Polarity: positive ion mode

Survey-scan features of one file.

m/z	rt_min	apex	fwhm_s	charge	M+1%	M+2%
352.317	12.13	2.5e1	4	-	-	-
349.301	12.13	4.7e1	17	-	-	-
128.953	12.14	2.0e1	3	-	-	-
140.953	12.14	1.1e1	4	-	-	-
579.292	12.15	2.4e1	5	-	-	-
184.990	12.16	3.8e1	9	-	-	-
371.286	12.16	3.6e1	9	-	-	-
349.301	12.17	4.7e1	17	-	-	-
182.965	12.17	1.8e1	5	-	-	-
130.970	12.17	1.6e1	17	-	-	-
240.104	12.18	2.0e1	9	-	-	-
165.989	12.18	1.5e1	4	-	-	-
186.963	12.19	2.4e1	4	-	-	-
579.302	12.20	2.6e1	6	-	-	-
598.287	12.20	2.0e1	2	-	-	-
113.016	12.21	2.6e1	3	-	-	-
243.891	12.22	1.7e1	6	-	-	-
499.341	12.22	1.6e1	6	-	-	-
117.960	12.22	1.3e1	5	-	-	-
433.237	12.23	3.8e1	9	-	-	-
140.998	12.23	2.1e1	9	-	-	-
262.149	12.24	1.2e1	5	-	-	-
101.071	12.24	1.2e1	5	-	-	-
112.519	12.24	2.3e1	21	-	-	-
100.014	12.24	1.8e1	8	-	-	-
138.975	12.24	1.3e1	4	-	-	-
128.953	12.25	2.1e1	5	-	-	-
433.248	12.26	2.5e1	4	1	32	-
165.986	12.26	1.4e1	3	-	-	-
184.987	12.27	4.1e1	9	-	-	-
372.283	12.27	1.1e1	5	-	-	-
113.968	12.28	4.6e1	7	-	-	-
143.966	12.28	3.7e1	9	-	-	-
144.982	12.29	1.1e1	4	-	-	-
305.281	12.30	2.0e1	4	-	-	-
340.363	12.30	1.8e1	6	-	-	-
223.990	12.30	1.6e1	5	-	-	-
184.993	12.30	3.1e1	4	-	-	-
337.279	12.30	1.5e1	4	-	-	-
415.315	12.31	2.8e1	4	-	-	-
125.965	12.32	1.2e1	5	-	-	-
579.298	12.33	2.3e1	6	-	-	-
137.968	12.33	1.5e1	6	-	-	-
313.904	12.34	1.3e1	7	-	-	-
158.968	12.35	4.4e1	3	-	-	-
154.975	12.35	2.0e1	5	-	-	-
140.959	12.35	1.3e1	4	-	-	-
186.973	12.36	3.3e1	6	-	-	-
340.358	12.36	2.4e1	6	-	-	-
113.965	12.40	4.5e1	8	-	-	-
336.265	12.40	2.1e1	9	-	-	-
600.477	12.40	1.5e1	6	-	-	-
100.012	12.42	1.7e1	13	-	-	-
480.318	12.43	5.7e1	3	-	-	-
433.230	12.43	2.1e1	6	-	-	-
517.384	12.43	1.5e1	3	-	-	-
489.260	12.44	1.4e1	4	-	-	-
128.957	12.45	2.0e1	2	-	-	-
563.201	12.45	1.1e1	7	-	-	-
110.020	12.46	3.6e1	14	-	-	-
243.890	12.46	1.9e1	6	-	-	-
101.072	12.47	1.2e1	7	-	-	-
184.993	12.48	4.2e1	4	-	-	-
113.968	12.48	3.9e1	3	-	-	-
512.414	12.48	2.8e1	6	-	-	-
336.260	12.49	1.7e1	5	-	-	-
142.999	12.50	1.1e1	3	-	-	-
513.435	12.51	1.5e1	4	-	-	-
113.017	12.52	2.6e1	25	-	-	-
223.993	12.52	1.6e1	6	-	-	-
561.397	12.52	1.6e1	6	-	-	-
149.028	12.53	4.4e1	6	-	-	-
335.267	12.54	5.5e1	13	-	-	-
158.968	12.54	3.3e1	9	-	-	-
111.522	12.55	4.8e1	82	-	-	-
243.885	12.56	2.2e1	4	-	-	-
100.014	12.56	1.5e1	5	-	-	-
117.962	12.57	1.6e1	9	-	-	-
523.368	12.58	5.7e1	3	-	-	-
154.975	12.61	2.7e1	7	-	-	-
433.240	12.61	1.2e1	4	-	-	-
140.998	12.62	3.1e1	25	-	-	-
130.971	12.62	1.8e1	7	-	-	-
128.957	12.62	1.8e1	8	-	-	-
518.376	12.62	1.2e1	9	-	-	-
113.966	12.63	4.9e1	11	-	-	-
556.453	12.63	2.8e1	7	-	-	-
243.889	12.63	2.5e1	4	-	-	-
142.993	12.64	1.5e1	8	-	-	-
241.892	12.65	2.4e1	5	-	-	-
279.167	12.65	1.3e1	9	-	-	-
139.994	12.67	4.2e1	2	-	-	-
143.969	12.68	2.9e1	5	-	-	-
149.029	12.68	2.4e1	6	-	-	-
546.326	12.68	1.9e1	10	-	-	-
117.961	12.68	1.5e1	7	-	-	-
468.395	12.69	5.2e1	5	1	31	-
154.986	12.69	2.8e1	5	-	-	-
145.953	12.69	2.0e1	4	-	-	-
473.351	12.70	5.0e1	17	1	24	-
184.989	12.71	4.4e1	15	-	-	-
588.376	12.71	3.2e1	6	-	-	-
115.968	12.71	3.0e1	4	-	-	-
495.390	12.71	1.4e1	7	-	-	-
622.378	12.72	2.1e1	5	-	-	-
496.417	12.72	1.5e1	5	-	-	-
340.359	12.73	2.6e1	8	-	-	-
113.016	12.73	2.2e1	3	-	-	-
438.382	12.74	2.1e1	4	-	-	-
154.973	12.74	2.0e1	6	-	-	-
130.974	12.74	1.3e1	5	-	-	-
424.374	12.74	3.0e1	12	-	-	-
438.391	12.74	2.5e1	9	-	-	-
223.996	12.75	2.0e1	9	-	-	-
468.403	12.76	3.8e1	4	-	-	-
335.268	12.76	3.0e1	3	-	-	-
142.989	12.76	1.4e1	5	-	-	-
363.314	12.77	2.5e1	5	-	-	-
101.075	12.78	1.4e1	12	-	-	-
113.966	12.79	4.1e1	36	-	-	-
117.965	12.79	1.5e1	7	-	-	-
113.019	12.79	2.3e1	10	-	-	-
394.361	12.79	1.8e1	4	-	-	-
158.967	12.80	3.3e1	12	-	-	-
144.985	12.80	1.1e1	5	-	-	-
468.400	12.81	3.9e1	2	-	-	-
115.968	12.81	3.0e1	11	-	-	-
137.969	12.81	1.7e1	5	-	-	-
111.977	12.81	1.4e1	7	-	-	-
430.323	12.82	1.7e1	5	-	-	-
101.508	12.82	1.4e1	7	-	-	-
101.069	12.82	1.1e1	3	-	-	-
100.014	12.83	1.6e1	18	-	-	-
451.378	12.83	1.4e1	4	-	-	-
113.016	12.84	2.5e1	4	-	-	-
125.966	12.84	1.4e1	6	-	-	-
489.282	12.84	1.3e1	4	-	-	-
471.252	12.84	1.2e1	5	-	-	-
140.993	12.85	3.7e1	4	-	-	-
143.964	12.85	4.9e1	24	-	-	-
340.363	12.85	2.4e1	3	-	-	-
112.519	12.86	2.4e1	21	-	-	-
145.959	12.86	1.9e1	9	-	-	-
468.393	12.87	3.4e1	4	-	-	-
407.349	12.87	2.8e1	6	-	-	-
139.994	12.88	4.8e1	3	-	-	-
243.892	12.88	2.7e1	4	-	-	-
394.354	12.88	2.0e1	5	1	30	-
128.957	12.88	1.9e1	5	-	-	-
241.890	12.90	2.6e1	4	-	-	-
473.260	12.90	2.3e1	6	-	-	-
110.020	12.90	4.1e1	50	-	-	-
430.331	12.90	1.8e1	4	-	-	-
101.013	12.90	1.2e1	3	-	-	-
491.284	12.91	3.5e1	5	-	-	-
145.956	12.91	1.5e1	5	-	-	-
385.299	12.92	4.3e1	4	-	-	-
158.963	12.92	2.6e1	5	-	-	-
565.216	12.92	2.2e1	6	-	-	-
385.303	12.93	3.9e1	15	-	-	-
334.318	12.93	1.2e1	5	-	-	-
335.265	12.94	3.1e1	7	-	-	-
813.466	12.94	1.5e1	5	-	-	-
509.296	12.95	5.9e1	14	-	-	-
139.993	12.95	5.4e1	4	-	-	-
491.279	12.95	3.3e1	8	-	-	-
140.995	12.95	3.2e1	4	-	-	-
545.388	12.95	2.0e1	4	-	-	-
659.378	12.96	4.3e1	4	1	40	-
926.427	12.96	1.8e1	3	-	-	-
659.367	12.97	5.1e1	10	1	34	-
895.524	12.97	4.2e1	6	-	-	-
241.890	12.97	2.8e1	5	-	-	-
693.469	12.97	2.1e1	5	-	-	-
896.493	12.97	1.6e1	5	-	-	-
113.018	12.98	2.9e1	5	-	-	-
364.332	12.98	1.6e1	7	-	-	-
875.526	12.98	1.4e1	8	-	-	-
302.991	12.98	1.1e1	7	-	-	-
341.272	12.99	2.1e1	6	-	-	-
927.443	12.99	1.3e1	4	-	-	-
491.286	13.00	3.3e1	3	-	-	-
588.370	13.00	1.6e1	6	-	-	-
125.969	13.00	1.5e1	4	-	-	-
128.956	13.00	1.4e1	12	-	-	-
139.990	13.01	6.1e1	4	-	-	-
243.889	13.01	2.6e1	11	-	-	-
158.968	13.01	2.5e1	9	-	-	-
407.353	13.01	1.5e1	5	-	-	-
140.957	13.03	1.8e1	4	-	-	-
142.984	13.03	1.6e1	5	-	-	-
891.565	13.04	2.1e1	9	-	-	-
112.519	13.05	2.7e1	6	-	-	-
901.475	13.06	1.1e1	4	-	-	-
466.230	13.06	4.4e1	8	2	60	-
895.508	13.06	4.2e1	6	1	54	-
891.553	13.06	3.5e1	5	-	-	-
693.458	13.06	2.6e1	3	-	-	-
113.015	13.06	2.5e1	9	-	-	-
570.461	13.06	1.9e1	5	-	-	-
184.991	13.07	4.9e1	11	-	-	-
874.529	13.07	4.4e1	12	-	-	-
550.427	13.08	3.1e1	5	-	-	-
595.309	13.08	2.1e1	6	-	-	-
563.195	13.08	1.5e1	3	-	-	-
137.969	13.08	1.4e1	5	-	-	-
144.991	13.08	1.3e1	5	-	-	-
890.552	13.09	5.1e1	7	-	-	-
364.344	13.09	1.6e1	5	-	-	-
634.437	13.09	1.5e1	6	-	-	-
694.486	13.10	1.2e1	4	-	-	-
113.968	13.12	2.9e1	4	-	-	-
491.285	13.13	3.2e1	7	-	-	-
140.956	13.13	1.2e1	3	-	-	-
509.302	13.14	4.3e1	6	-	-	-
241.890	13.15	2.7e1	7	-	-	-
145.962	13.16	2.7e1	9	-	-	-
546.414	13.17	1.2e1	4	-	-	-
509.296	13.19	3.4e1	5	-	-	-
113.019	13.19	2.8e1	9	-	-	-
418.245	13.19	2.7e1	3	-	-	-
339.282	13.19	1.4e1	3	-	-	-
570.462	13.20	1.7e1	5	-	-	-
591.094	13.20	1.3e1	5	-	-	-
263.239	13.22	4.4e1	4	-	-	-
353.269	13.22	1.7e1	4	-	-	-
141.000	13.23	4.2e1	11	-	-	-
473.164	13.23	1.2e1	6	-	-	-
125.972	13.23	1.2e1	4	-	-	-
101.509	13.24	1.4e1	8	-	-	-
158.967	13.26	2.7e1	6	-	-	-
869.489	13.26	2.3e1	4	-	-	-
186.980	13.28	3.7e1	5	-	-	-
154.974	13.28	1.9e1	5	-	-	-
593.103	13.28	1.2e1	5	-	-	-
243.887	13.28	2.9e1	5	-	-	-
457.248	13.28	2.5e1	8	-	-	-
184.987	13.29	4.5e1	13	-	-	-
101.075	13.29	1.8e1	7	-	-	-
591.105	13.29	1.6e1	4	-	-	-
158.959	13.30	1.9e1	4	-	-	-
113.015	13.31	2.5e1	10	-	-	-
138.977	13.31	1.1e1	5	-	-	-
457.238	13.32	3.1e1	10	-	-	-
165.987	13.32	1.7e1	16	-	-	-
115.965	13.33	2.8e1	11	-	-	-
165.991	13.33	1.6e1	4	-	-	-
487.359	13.34	2.5e1	9	-	-	-
128.954	13.34	1.2e1	6	-	-	-
184.992	13.34	4.7e1	12	-	-	-
526.433	13.34	2.6e1	3	-	-	-
101.012	13.34	1.2e1	7	-	-	-
143.962	13.35	4.6e1	20	-	-	-
113.018	13.35	2.9e1	14	-	-	-
112.519	13.35	2.9e1	40	-	-	-
491.175	13.36	5.6e1	9	-	-	-
101.509	13.36	1.4e1	2	-	-	-
269.183	13.36	1.2e1	5	-	-	-
418.239	13.37	2.7e1	3	-	-	-
493.174	13.37	2.6e1	6	-	-	-
145.961	13.37	2.5e1	2	-	-	-
182.971	13.39	4.6e1	5	-	-	-
158.969	13.39	2.6e1	4	-	-	-
223.991	13.39	2.3e1	12	-	-	-
245.879	13.39	1.3e1	4	-	-	-
117.964	13.39	1.3e1	5	-	-	-
139.993	13.39	5.7e1	16	-	-	-
186.981	13.39	3.2e1	8	-	-	-
443.337	13.39	1.2e1	4	-	-	-
137.969	13.39	1.2e1	3	-	-	-
509.277	13.39	1.1e1	4	-	-	-
141.963	13.40	4.8e1	6	-	-	-
339.291	13.40	1.7e1	6	-	-	-
115.968	13.41	2.8e1	25	-	-	-
156.992	13.41	1.3e1	6	-	-	-
243.893	13.42	2.8e1	9	-	-	-
335.264	13.42	1.3e1	4	-	-	-
184.986	13.44	4.9e1	3	-	-	-
114.081	13.45	1.2e1	8	-	-	-
291.612	13.45	2.2e1	6	-	-	-
142.990	13.45	1.4e1	6	-	-	-
165.994	13.45	1.2e1	6	-	-	-
543.197	13.46	1.8e1	4	-	-	-
491.280	13.47	2.4e1	3	-	-	-
113.017	13.48	2.5e1	17	-	-	-
536.199	13.49	4.8e1	8	-	-	-
709.200	13.49	2.3e1	6	-	-	-
100.014	13.49	2.3e1	14	-	-	-
917.514	13.50	6.2e1	8	-	-	-
1022.467	13.50	3.3e1	4	-	-	-
467.272	13.50	2.8e1	5	-	-	-
780.328	13.50	1.7e1	4	-	-	-
272.101	13.50	1.2e1	3	-	-	-
991.541	13.50	1.2e1	5	-	-	-
641.116	13.51	1.7e1	2	-	-	-
538.701	13.52	1.6e1	5	-	-	-
304.980	13.53	5.5e1	19	-	-	-
711.199	13.53	5.4e1	6	-	-	-
269.100	13.53	2.4e1	4	-	-	-
243.889	13.53	2.2e1	7	-	-	-
713.221	13.53	2.2e1	8	-	-	-
271.601	13.53	1.8e1	3	-	-	-
485.293	13.53	1.7e1	5	-	-	-
101.014	13.53	1.1e1	7	-	-	-
780.315	13.54	2.4e1	5	-	-	-
241.890	13.54	2.2e1	6	-	-	-
540.688	13.54	2.0e1	7	-	-	-
1504.709	13.54	1.5e1	4	-	-	-
101.507	13.54	1.1e1	12	-	-	-
578.193	13.55	6.2e1	9	1	41	-
511.730	13.55	4.1e1	11	-	-	-
513.227	13.55	1.9e1	4	-	-	-
562.322	13.55	1.7e1	10	-	-	-
509.291	13.55	1.6e1	10	-	-	-
893.489	13.55	1.3e1	4	-	-	-
291.114	13.56	2.5e1	14	-	-	-
539.694	13.56	2.0e1	2	-	-	-
223.998	13.56	1.8e1	6	-	-	-
640.136	13.56	1.3e1	3	-	-	-
1019.470	13.56	3.9e1	5	-	-	-
291.614	13.56	3.2e1	8	-	-	-
1024.482	13.56	2.3e1	7	-	-	-
482.407	13.56	1.6e1	4	-	-	-
536.188	13.57	5.7e1	11	-	-	-
304.975	13.57	4.8e1	5	-	-	-
101.069	13.57	1.6e1	6	-	-	-
526.439	13.57	1.4e1	5	-	-	-
711.217	13.58	5.1e1	3	-	-	-
449.266	13.58	2.7e1	6	-	-	-
987.535	13.59	4.3e1	8	-	-	-
542.205	13.59	2.8e1	4	-	-	-
158.962	13.59	1.1e1	10	-	-	-
417.254	13.60	4.6e1	9	-	-	-
514.318	13.60	2.1e1	5	-	-	-
1123.384	13.60	1.6e1	4	-	-	-
973.427	13.60	1.5e1	3	-	-	-
947.529	13.61	4.8e1	5	-	-	-
543.180	13.61	2.2e1	4	-	-	-
968.555	13.61	1.8e1	9	-	-	-
1121.388	13.61	1.6e1	13	-	-	-
247.065	13.61	1.4e1	7	-	-	-
271.100	13.61	5.8e1	14	-	-	-
113.967	13.61	2.4e1	8	-	-	-
534.284	13.61	2.3e1	5	-	-	-
1025.463	13.61	1.3e1	7	-	-	-
138.983	13.61	1.2e1	4	-	-	-
711.210	13.62	5.5e1	12	1	33	-
1022.473	13.62	4.1e1	9	-	-	-
781.835	13.62	1.3e1	4	-	-	-
300.982	13.63	4.5e1	21	-	-	-
141.961	13.64	3.9e1	5	-	-	-
542.196	13.64	3.2e1	14	-	-	-
269.099	13.64	2.6e1	8	-	-	-
780.836	13.64	1.8e1	5	2	100	-
154.973	13.64	1.8e1	10	-	-	-
186.980	13.65	2.6e1	5	-	-	-
418.249	13.65	1.6e1	3	-	-	-
139.989	13.66	4.7e1	6	-	-	-
580.212	13.66	2.8e1	6	-	-	-
780.318	13.66	2.2e1	4	-	-	-
484.277	13.67	5.6e1	8	-	-	-
987.516	13.67	3.6e1	11	-	-	-
449.261	13.67	2.4e1	3	-	-	-
528.346	13.67	2.0e1	6	-	-	-
702.536	13.67	1.3e1	4	-	-	-
512.234	13.67	4.1e1	17	-	-	-
510.240	13.67	2.9e1	3	-	-	-
101.509	13.67	1.5e1	4	-	-	-
100.015	13.68	1.7e1	12	-	-	-
685.132	13.69	2.3e1	7	-	-	-
263.246	13.69	1.7e1	5	-	-	-
506.264	13.70	4.7e1	7	-	-	-
313.264	13.70	4.6e1	6	-	-	-
1023.468	13.70	3.4e1	8	-	-	-
333.147	13.70	2.0e1	3	-	-	-
514.329	13.70	1.9e1	4	-	-	-
582.207	13.70	1.8e1	4	-	-	-
491.166	13.70	1.6e1	4	-	-	-
567.155	13.70	1.1e1	4	-	-	-
241.895	13.71	2.0e1	5	-	-	-
223.993	13.72	2.4e1	8	-	-	-
399.312	13.72	1.3e1	6	-	-	-
511.735	13.72	3.2e1	13	-	-	-
608.260	13.72	1.8e1	5	-	-	-
709.192	13.72	1.5e1	5	-	-	-
537.692	13.72	1.3e1	5	-	-	-
117.963	13.72	1.1e1	7	-	-	-
154.968	13.73	1.5e1	2	-	-	-
545.378	13.74	2.2e1	7	-	-	-
948.536	13.74	1.8e1	7	-	-	-
1018.443	13.74	1.8e1	4	-	-	-
742.490	13.74	1.8e1	8	-	-	-
521.230	13.74	1.5e1	8	-	-	-
512.225	13.75	4.7e1	10	-	-	-
1019.470	13.75	3.2e1	7	-	-	-
780.338	13.75	2.1e1	8	-	-	-
1503.746	13.75	1.6e1	4	-	-	-
513.235	13.75	1.4e1	4	-	-	-
686.136	13.75	1.2e1	6	-	-	-
271.102	13.76	5.1e1	11	-	-	-
